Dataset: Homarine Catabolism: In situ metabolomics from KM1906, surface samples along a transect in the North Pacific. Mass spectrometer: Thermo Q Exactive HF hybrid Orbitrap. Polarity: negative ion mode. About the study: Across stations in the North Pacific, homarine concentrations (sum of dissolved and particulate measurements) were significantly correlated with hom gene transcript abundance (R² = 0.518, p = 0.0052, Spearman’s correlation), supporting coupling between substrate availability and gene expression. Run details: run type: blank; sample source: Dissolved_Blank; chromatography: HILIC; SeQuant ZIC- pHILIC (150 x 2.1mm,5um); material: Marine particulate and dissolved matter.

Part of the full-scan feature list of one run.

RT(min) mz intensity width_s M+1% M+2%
5.13 62.984 2.0e6 4 - -
5.21 61.978 1.4e6 11 - -
5.24 61.861 4.6e5 9 - -
5.27 95.979 7.4e5 8 - -
5.27 161.913 3.5e5 28 - -
5.29 106.040 1.5e6 6 - -
5.29 184.007 4.7e5 41 - -
5.30 62.996 5.0e6 4 - -
5.36 124.983 5.4e5 37 - -
5.39 61.987 7.2e8 25 0 1
5.42 62.984 3.5e6 19 - -
5.42 61.942 4.6e5 15 - -
5.44 248.973 8.2e6 963 3 -
5.50 61.001 3.2e5 6 - -
5.59 179.087 3.1e6 17 7 -
5.59 180.094 4.6e5 17 - -
5.62 76.969 1.2e6 49 - -
5.63 235.953 7.8e5 24 - -
5.65 80.964 6.5e5 5 - -
5.71 106.040 2.7e6 5 4 -
5.71 83.024 9.6e5 5 - -
5.71 109.040 5.2e5 7 - -
5.71 107.035 4.6e5 5 - -
5.71 91.029 3.8e5 5 - -
5.71 82.040 3.7e5 6 - -
5.72 80.964 5.6e5 23 - -
5.75 139.058 3.4e5 31 - -
5.77 61.001 3.9e5 30 - -
5.84 76.969 1.3e6 17 - -
5.89 61.017 3.6e5 13 - -
5.89 211.912 3.4e5 4 - -
5.90 61.017 6.9e5 4 - -
5.95 106.040 2.9e6 4 - -
5.95 83.024 8.3e5 4 - -
5.95 107.035 6.7e5 4 - -
5.95 109.040 6.2e5 4 - -
5.95 91.029 3.8e5 4 - -
6.10 76.969 1.4e6 43 - -
6.20 89.023 3.7e5 30 - -
6.21 61.001 3.7e5 27 - -
